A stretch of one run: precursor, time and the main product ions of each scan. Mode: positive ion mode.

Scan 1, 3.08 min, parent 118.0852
89.034: 10
118.083: 100

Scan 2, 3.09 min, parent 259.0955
134.032: 4
143.037: 4
155.083: 4
157.061: 3
162.132: 3
191.013: 3
201.049: 7
203.064: 11
205.049: 8
215.034: 4
217.046: 8
227.066: 4
228.069: 6
229.049: 22
234.951: 6
235.947: 4
236.079: 3
237.106: 3
239.083: 3
241.054: 4
241.088: 3
244.078: 3
246.073: 3
247.080: 4
249.086: 3
254.939: 3
255.948: 4
259.093: 100

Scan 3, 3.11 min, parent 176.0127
106.993: 79
134.079: 87
143.989: 42
146.031: 55
152.063: 68
157.961: 55
158.000: 100
161.128: 29
170.959: 61
176.009: 55

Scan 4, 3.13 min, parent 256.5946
93.068: 59
95.082: 39
121.098: 100
122.105: 36
143.009: 37
149.054: 43
149.100: 97
170.966: 40
177.041: 44
195.049: 41
198.925: 40
202.020: 50
204.109: 47
205.043: 43
213.077: 47
221.031: 60
225.086: 40
228.070: 56
228.109: 40
234.957: 40
236.088: 80
238.079: 37
240.227: 49
243.096: 46
245.082: 73
248.089: 64
252.941: 91
252.962: 90

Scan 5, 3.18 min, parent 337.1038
137.094: 8
140.024: 8
153.018: 7
157.037: 6
167.027: 10
174.069: 10
177.011: 14
189.002: 7
237.028: 11
241.132: 8
243.043: 9
249.074: 6
253.138: 6
253.990: 6
267.078: 7
286.022: 7
286.865: 7
287.049: 7
294.919: 6
295.216: 7
304.142: 13
313.946: 7
318.138: 9
327.145: 8
330.913: 7
333.055: 7
335.131: 14
337.102: 100

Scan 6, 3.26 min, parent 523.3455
109.099: 22
123.113: 19
137.131: 28
148.121: 21
149.131: 17
157.064: 13
165.128: 20
187.151: 12
189.162: 12
207.064: 35
271.237: 14
289.252: 71
291.267: 16
295.254: 13
307.257: 100
308.268: 20
309.275: 29
323.260: 13
325.273: 50
327.289: 60
328.284: 14
343.277: 20
344.288: 13
345.304: 27
488.315: 15
489.341: 14
507.488: 18
521.157: 13

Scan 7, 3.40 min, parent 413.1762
85.026: 9
99.984: 11
121.064: 10
145.047: 9
147.104: 9
163.110: 14
213.044: 11
229.093: 9
243.076: 9
251.089: 17
251.125: 52
255.097: 10
259.111: 11
264.129: 9
269.174: 9
298.069: 13
307.064: 9
316.097: 9
324.096: 14
339.392: 11
340.089: 9
352.135: 9
355.667: 9
371.691: 13
379.126: 9
411.139: 12
411.170: 10
413.179: 100

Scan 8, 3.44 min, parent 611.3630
81.070: 9
109.099: 9
111.113: 12
123.114: 20
135.117: 10
137.130: 20
139.109: 21
149.131: 14
155.141: 17
163.150: 10
165.128: 18
183.138: 13
207.066: 30
249.054: 8
289.253: 31
291.270: 42
292.269: 8
303.085: 32
307.262: 32
309.276: 39
325.270: 14
327.288: 100
328.287: 12
343.283: 10
345.296: 35
363.313: 8
557.335: 12
609.253: 8

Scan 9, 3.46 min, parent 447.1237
83.046: 7
85.024: 9
98.116: 8
121.027: 7
178.051: 7
181.122: 7
219.012: 10
219.079: 7
254.142: 7
287.096: 7
293.062: 8
293.159: 7
302.072: 7
303.085: 19
331.085: 7
335.150: 10
344.988: 7
359.044: 7
369.177: 8
374.086: 13
374.652: 12
377.051: 9
383.404: 8
386.176: 7
395.062: 20
429.123: 7
445.204: 7
447.121: 100

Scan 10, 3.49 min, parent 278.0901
81.068: 9
93.069: 11
121.063: 9
136.044: 8
140.044: 12
158.993: 11
161.005: 11
161.127: 10
163.053: 10
177.005: 12
189.007: 10
189.125: 18
197.079: 8
203.015: 13
204.066: 8
205.189: 9
206.121: 11
226.066: 33
226.265: 8
235.040: 11
235.073: 100
244.072: 16
246.083: 12
247.099: 9
256.095: 10
265.099: 9
269.086: 31
278.089: 28

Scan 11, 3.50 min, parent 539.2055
109.025: 4
127.038: 4
160.118: 6
171.089: 5
177.052: 6
181.049: 4
207.067: 6
215.010: 4
281.083: 6
293.128: 5
308.086: 4
391.151: 4
393.154: 7
415.196: 5
435.160: 15
453.095: 4
453.171: 65
454.180: 6
455.174: 6
455.219: 5
476.159: 6
511.167: 6
519.000: 8
536.170: 5
537.231: 9
537.258: 11
537.292: 5
539.209: 100

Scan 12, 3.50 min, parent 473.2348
81.068: 5
107.048: 8
121.102: 10
129.052: 8
141.088: 6
147.038: 9
167.104: 11
173.025: 6
175.109: 6
203.180: 7
209.067: 10
229.086: 7
271.060: 6
273.191: 6
279.064: 5
287.110: 8
300.120: 5
311.144: 7
312.156: 10
332.042: 7
338.105: 6
344.011: 7
354.105: 6
355.122: 9
376.128: 6
422.008: 6
453.052: 8
473.232: 100

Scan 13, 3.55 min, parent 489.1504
93.068: 16
101.054: 12
127.035: 15
135.115: 12
145.026: 19
162.023: 12
165.093: 12
174.000: 11
177.052: 90
225.071: 12
233.013: 11
242.081: 100
243.086: 11
277.002: 12
285.078: 19
287.069: 12
303.083: 14
319.095: 15
320.227: 11
325.032: 11
326.072: 13
349.164: 11
359.036: 19
362.074: 20
480.147: 61
486.144: 11
487.145: 12
489.152: 45

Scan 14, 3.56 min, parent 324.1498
82.069: 9
95.088: 12
98.975: 14
123.112: 13
128.986: 9
141.124: 17
172.993: 13
189.126: 9
191.067: 9
217.065: 11
218.126: 16
232.068: 10
244.990: 13
249.114: 9
257.139: 16
258.118: 12
263.011: 11
263.087: 9
263.139: 9
264.014: 9
266.141: 10
273.158: 11
274.099: 17
277.136: 15
292.142: 12
300.135: 10
315.147: 100
324.153: 27

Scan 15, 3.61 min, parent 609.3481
95.082: 24
121.099: 28
123.116: 46
131.084: 19
133.099: 17
135.115: 19
137.129: 28
139.110: 24
147.116: 15
169.122: 35
207.059: 41
208.064: 18
255.132: 19
277.250: 19
287.237: 15
289.247: 68
293.117: 15
301.067: 17
303.086: 18
305.248: 29
307.263: 100
323.261: 37
325.276: 34
341.266: 28
343.288: 35
361.088: 47
575.343: 16
607.203: 16

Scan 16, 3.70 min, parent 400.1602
116.049: 5
127.035: 2
134.059: 100
135.062: 16
146.991: 2
152.073: 11
187.150: 2
208.121: 2
211.151: 2
214.104: 2
219.005: 3
241.112: 4
251.047: 3
251.950: 2
267.168: 2
269.131: 2
274.155: 3
278.100: 5
296.111: 28
297.115: 6
309.141: 2
341.114: 2
379.082: 3
379.672: 2
388.092: 4
389.118: 3
391.068: 3
400.160: 26

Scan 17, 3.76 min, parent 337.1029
144.981: 6
155.099: 7
159.123: 5
168.061: 5
185.140: 7
195.131: 5
204.144: 7
208.069: 6
209.160: 7
213.011: 9
219.014: 7
257.097: 5
265.046: 7
276.901: 5
283.997: 5
292.144: 5
294.883: 7
300.142: 7
307.102: 6
308.909: 7
314.914: 7
315.090: 8
317.121: 12
319.222: 8
321.818: 6
324.106: 7
329.111: 5
337.105: 100

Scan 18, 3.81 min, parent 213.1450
79.053: 11
102.971: 12
121.098: 11
124.973: 12
125.983: 8
134.144: 14
142.985: 11
143.994: 32
162.007: 17
163.966: 8
165.991: 7
172.094: 10
174.804: 21
183.049: 11
194.043: 7
194.953: 11
213.143: 100

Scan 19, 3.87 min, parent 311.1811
106.964: 5
107.085: 6
109.026: 5
121.014: 5
123.118: 6
128.061: 4
145.024: 5
157.093: 6
163.110: 12
171.115: 7
194.108: 4
203.027: 5
206.077: 7
219.023: 4
228.995: 7
238.740: 5
239.109: 5
248.903: 5
265.908: 6
266.215: 5
275.093: 5
286.232: 4
290.089: 5
292.069: 12
292.160: 5
308.018: 5
309.133: 4
311.184: 100

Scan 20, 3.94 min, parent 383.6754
130.064: 3
158.994: 2
172.071: 2
211.097: 1
212.103: 2
213.092: 2
219.065: 2
253.145: 1
284.100: 2
286.106: 3
304.128: 3
313.134: 1
316.124: 2
318.119: 3
328.098: 2
329.019: 2
355.788: 2
360.669: 6
361.162: 3
368.672: 6
369.160: 2
369.677: 2
370.182: 2
374.667: 11
375.175: 4
375.672: 2
382.081: 2
383.675: 100

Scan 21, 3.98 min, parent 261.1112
147.081: 5
148.049: 5
149.092: 4
156.034: 5
158.987: 4
173.057: 5
177.053: 4
182.981: 4
184.975: 5
189.055: 6
190.992: 4
203.066: 16
204.075: 6
215.006: 4
217.204: 4
218.932: 4
221.043: 5
227.064: 4
229.083: 7
230.048: 4
230.082: 4
236.947: 6
238.082: 4
239.051: 4
254.954: 4
257.966: 6
259.094: 12
261.109: 100

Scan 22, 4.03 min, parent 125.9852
84.958: 100
102.973: 11
120.962: 15
120.986: 15

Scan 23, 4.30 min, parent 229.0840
84.937: 4
115.053: 5
115.975: 4
129.055: 4
129.068: 4
131.051: 5
135.112: 4
142.078: 4
147.046: 7
148.049: 3
158.068: 4
168.054: 4
171.047: 3
175.039: 4
176.041: 5
183.154: 3
187.005: 3
187.069: 3
187.112: 4
189.051: 5
200.091: 4
201.091: 5
207.036: 4
209.982: 3
213.054: 6
214.061: 14
215.056: 4
229.083: 100

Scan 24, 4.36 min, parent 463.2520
81.070: 5
95.084: 8
97.066: 6
115.036: 4
119.088: 7
121.099: 5
127.039: 7
133.100: 5
135.077: 6
151.071: 5
161.130: 16
162.141: 4
179.141: 14
197.151: 11
198.148: 4
237.124: 6
237.141: 5
271.123: 19
277.182: 4
288.166: 5
293.171: 4
305.178: 17
323.183: 50
324.188: 11
341.195: 100
342.196: 12
343.204: 4
359.210: 16

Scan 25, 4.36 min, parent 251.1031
79.052: 7
83.048: 6
98.971: 6
110.973: 7
125.094: 8
153.023: 8
154.071: 8
161.011: 14
161.124: 13
162.132: 8
166.076: 14
177.006: 13
178.074: 11
178.188: 10
184.000: 6
189.053: 6
196.080: 8
199.080: 38
201.006: 17
202.084: 8
205.070: 8
208.088: 100
208.944: 9
221.153: 10
230.085: 10
234.944: 6
237.105: 7
251.102: 71

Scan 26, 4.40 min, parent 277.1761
105.068: 3
121.023: 3
131.047: 5
173.012: 4
173.035: 2
173.080: 3
182.931: 3
187.023: 5
213.916: 3
216.966: 8
218.030: 4
218.106: 3
221.017: 2
230.931: 4
234.949: 18
234.994: 4
245.051: 6
250.061: 4
252.875: 3
252.962: 8
253.962: 4
254.955: 2
256.950: 3
257.966: 3
258.973: 3
259.103: 8
265.087: 4
277.176: 100

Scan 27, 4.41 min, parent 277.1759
76.032: 5
84.959: 3
93.067: 3
152.943: 3
170.964: 4
188.968: 2
189.060: 3
207.067: 5
213.001: 3
216.927: 2
216.968: 8
217.946: 3
226.028: 4
229.994: 4
231.935: 3
234.950: 15
235.950: 5
245.051: 3
249.041: 3
252.964: 6
253.007: 3
257.967: 7
258.960: 4
268.089: 4
272.007: 4
275.078: 3
275.091: 3
277.175: 100

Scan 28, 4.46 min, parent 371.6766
137.051: 1
177.015: 2
184.066: 2
236.098: 2
246.115: 2
299.149: 2
302.180: 1
305.153: 1
314.081: 2
314.145: 3
315.096: 2
321.168: 1
326.137: 1
327.163: 2
328.147: 4
336.174: 2
341.159: 2
341.652: 2
349.668: 4
350.162: 3
350.673: 3
354.896: 2
357.131: 2
358.199: 2
362.677: 3
363.175: 2
368.995: 2
371.675: 100

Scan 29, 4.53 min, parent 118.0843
87.523: 12
98.983: 11
118.085: 100

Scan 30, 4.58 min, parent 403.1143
110.978: 7
111.082: 11
175.151: 7
187.113: 6
210.070: 7
243.075: 6
265.085: 23
282.015: 9
292.153: 7
297.134: 8
324.033: 9
330.391: 11
335.019: 8
337.150: 6
337.217: 7
337.940: 6
341.898: 10
342.834: 6
355.393: 12
358.153: 8
371.100: 6
385.043: 8
387.082: 7
391.477: 6
392.168: 10
393.153: 10
401.170: 12
403.113: 100

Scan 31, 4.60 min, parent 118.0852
117.037: 7
117.956: 6
118.004: 7
118.085: 100
118.121: 10

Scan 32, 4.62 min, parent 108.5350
96.002: 10
98.511: 100

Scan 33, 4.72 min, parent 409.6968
109.025: 3
130.063: 17
149.050: 3
165.128: 3
227.060: 3
227.126: 3
232.136: 3
255.205: 3
269.012: 3
274.104: 5
279.139: 3
306.119: 4
307.112: 4
317.133: 4
326.181: 4
330.144: 3
336.159: 3
338.653: 3
345.664: 3
350.106: 4
354.883: 6
360.112: 4
367.180: 4
371.886: 5
373.694: 4
385.169: 3
388.895: 4
409.700: 100

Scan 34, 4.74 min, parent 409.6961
91.016: 6
130.063: 7
170.060: 7
203.251: 5
213.142: 6
239.108: 6
241.940: 5
246.104: 6
248.033: 5
269.917: 6
283.145: 7
286.938: 6
293.131: 6
299.094: 6
300.098: 5
303.862: 5
320.109: 6
339.147: 5
345.418: 5
354.123: 6
354.880: 6
357.241: 6
360.674: 6
366.876: 7
375.179: 5
382.031: 6
388.895: 15
409.698: 100

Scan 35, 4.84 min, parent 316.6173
82.945: 5
119.084: 5
142.013: 5
149.057: 15
177.039: 6
187.066: 8
215.081: 8
221.071: 9
223.025: 7
224.075: 5
233.089: 7
245.158: 5
249.079: 7
251.093: 5
273.086: 11
282.055: 7
282.093: 100
282.228: 6
285.090: 15
290.173: 6
291.105: 10
292.104: 7
294.094: 6
294.127: 6
300.060: 6
306.073: 6
310.956: 5
315.072: 6

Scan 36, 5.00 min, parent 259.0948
158.924: 3
161.051: 4
163.967: 4
171.079: 3
174.031: 5
174.986: 5
188.998: 4
189.024: 3
205.039: 5
216.927: 4
216.956: 5
217.046: 15
227.071: 12
229.047: 24
230.054: 6
230.930: 10
232.926: 4
234.936: 6
234.957: 5
236.941: 6
240.268: 4
244.095: 4
247.051: 4
249.971: 4
252.949: 16
254.947: 8
257.263: 4
259.093: 100

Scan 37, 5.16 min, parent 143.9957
84.958: 45
101.984: 7
102.011: 9
120.020: 10
121.010: 10
122.017: 100
129.061: 12
138.024: 11
140.034: 10
143.992: 20

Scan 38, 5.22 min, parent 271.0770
165.062: 17
191.175: 19
198.113: 18
202.999: 15
211.012: 18
211.047: 20
213.024: 25
219.026: 13
225.041: 20
226.028: 20
228.083: 21
233.038: 79
235.001: 21
241.049: 67
242.038: 69
248.066: 28
248.937: 18
251.033: 36
252.060: 100
257.067: 35
258.039: 15
259.050: 15
259.784: 16
260.240: 13
266.958: 20
269.072: 21

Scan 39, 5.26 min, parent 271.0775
183.039: 13
185.027: 20
186.870: 10
205.023: 13
208.997: 11
213.016: 22
215.066: 12
216.994: 17
219.044: 11
219.221: 11
224.038: 10
226.024: 16
227.035: 16
228.741: 13
229.032: 12
233.038: 100
238.041: 14
239.224: 13
241.051: 19
242.042: 32
243.112: 11
249.157: 11
251.033: 20
252.049: 27
257.068: 61
258.050: 29
260.073: 33
267.016: 13

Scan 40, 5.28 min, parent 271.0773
127.067: 50
192.013: 54
193.062: 59
194.785: 52
195.010: 52
204.935: 44
206.987: 54
209.010: 54
209.055: 54
211.061: 69
220.027: 46
221.023: 50
224.036: 46
225.109: 57
225.970: 57
228.015: 43
229.034: 50
233.038: 96
233.245: 44
237.052: 70
242.045: 76
243.057: 52
250.086: 67
251.035: 100
251.067: 57
252.056: 46
256.266: 93
257.062: 98

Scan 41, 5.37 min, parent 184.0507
108.958: 7
124.051: 5
128.059: 8
133.978: 9
137.005: 7
141.961: 12
142.043: 8
146.020: 9
156.132: 6
156.166: 9
159.969: 15
160.989: 6
162.009: 7
170.042: 100
171.042: 8
172.912: 5
172.962: 9
173.176: 4
176.084: 5
179.023: 15
179.044: 58
179.980: 7
181.040: 7
182.052: 42

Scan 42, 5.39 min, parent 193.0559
107.079: 9
128.949: 12
135.913: 10
141.038: 12
155.048: 13
155.083: 9
155.096: 10
156.083: 9
157.064: 10
158.005: 9
161.036: 16
162.011: 11
165.071: 16
170.039: 100
170.071: 9
170.209: 17
170.965: 10
175.819: 11
179.002: 11
179.027: 13
179.048: 52
180.963: 11
181.017: 9
182.054: 20
184.051: 30
184.086: 10
185.059: 18
186.952: 12

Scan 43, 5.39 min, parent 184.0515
97.971: 9
115.974: 10
119.052: 11
127.020: 9
134.008: 11
138.015: 10
138.028: 12
139.100: 9
141.955: 9
142.073: 8
152.052: 8
156.142: 11
156.967: 10
159.967: 19
161.034: 40
161.120: 12
164.060: 10
166.056: 9
167.081: 12
169.079: 8
170.041: 100
173.049: 9
179.046: 82
182.050: 29
184.052: 24

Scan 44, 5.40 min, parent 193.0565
79.053: 11
120.024: 8
123.964: 10
128.055: 7
128.945: 8
135.042: 18
141.019: 9
147.043: 10
152.032: 19
152.940: 11
155.085: 6
157.058: 7
161.030: 17
165.066: 7
167.926: 9
169.975: 10
170.039: 100
170.936: 9
175.039: 7
179.043: 46
181.065: 10
182.050: 17
183.077: 10
184.049: 9
188.971: 7
190.919: 9
191.057: 21
193.056: 67

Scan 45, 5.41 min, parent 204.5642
95.086: 13
114.957: 36
146.957: 30
156.087: 30
159.046: 27
165.005: 23
170.047: 46
171.045: 42
174.984: 43
180.031: 33
185.057: 23
192.037: 100
193.045: 24

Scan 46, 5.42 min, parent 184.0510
117.067: 5
125.092: 8
127.049: 6
131.971: 11
134.023: 10
139.055: 12
140.015: 8
141.959: 6
142.985: 9
143.999: 8
148.049: 6
152.032: 31
153.037: 7
155.064: 6
159.969: 17
161.035: 27
161.193: 7
162.031: 8
165.160: 5
170.040: 100
171.045: 8
172.964: 10
175.042: 12
176.992: 7
177.970: 10
179.046: 51
181.016: 8
182.050: 20

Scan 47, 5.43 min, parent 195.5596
111.074: 5
124.035: 8
128.059: 5
135.116: 4
142.053: 4
146.034: 5
147.037: 7
151.145: 5
152.030: 25
153.024: 4
155.088: 6
157.066: 6
161.036: 100
163.033: 4
167.151: 7
170.039: 100
173.048: 16
174.970: 7
176.986: 4
179.046: 37
182.050: 19
183.085: 4
184.049: 14
189.026: 4
191.069: 10
192.052: 5
192.977: 5
193.058: 76

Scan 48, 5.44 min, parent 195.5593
126.868: 2
128.061: 3
129.067: 5
135.120: 2
143.025: 3
147.039: 5
152.028: 18
155.054: 3
155.086: 8
157.060: 3
161.035: 96
161.196: 4
164.050: 3
168.056: 3
170.040: 100
170.205: 3
171.042: 5
171.081: 2
173.046: 3
174.154: 2
176.023: 2
179.046: 47
182.050: 22
184.050: 9
184.226: 2
185.085: 4
191.058: 6
193.056: 65

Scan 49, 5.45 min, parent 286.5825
147.038: 3
152.031: 4
156.874: 3
170.040: 4
173.058: 4
175.039: 6
183.081: 3
185.056: 3
211.073: 9
213.054: 8
214.062: 6
215.747: 3
227.069: 4
229.086: 18
230.086: 6
237.006: 3
238.023: 3
248.059: 6
257.064: 18
266.069: 82
266.281: 9
267.035: 4
269.173: 3
273.069: 5
275.074: 100
275.829: 3
277.779: 3
285.039: 6

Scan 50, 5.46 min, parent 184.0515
97.964: 8
128.063: 8
129.064: 8
130.073: 6
131.051: 4
132.031: 5
141.939: 4
142.036: 5
143.025: 4
147.041: 6
152.028: 35
153.107: 6
155.082: 9
156.135: 12
157.064: 15
159.967: 18
161.033: 80
161.173: 5
161.197: 9
164.045: 10
164.204: 5
168.054: 5
170.040: 100
172.025: 4
172.951: 6
173.043: 12
179.048: 23
182.055: 19

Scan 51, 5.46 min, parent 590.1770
175.039: 5
211.074: 4
229.084: 13
230.086: 2
248.060: 6
257.063: 18
266.069: 52
267.034: 3
267.070: 3
275.074: 21
276.073: 2
285.042: 8
303.053: 11
321.063: 3
362.098: 13
365.106: 5
371.103: 67
372.107: 7
380.109: 24
381.107: 4
476.137: 100
477.142: 26
496.653: 7
497.152: 4
497.655: 2

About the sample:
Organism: Citrus sinensis
Instrument: maXis 4G
Preparation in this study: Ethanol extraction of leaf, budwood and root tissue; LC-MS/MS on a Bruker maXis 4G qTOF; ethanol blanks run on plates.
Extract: ethanol
Genotype: rootstock Cleopatra Mandarin
Setting: orchard grove
Disease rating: 3
Material: Budwood
Strain: Temple scion
Project: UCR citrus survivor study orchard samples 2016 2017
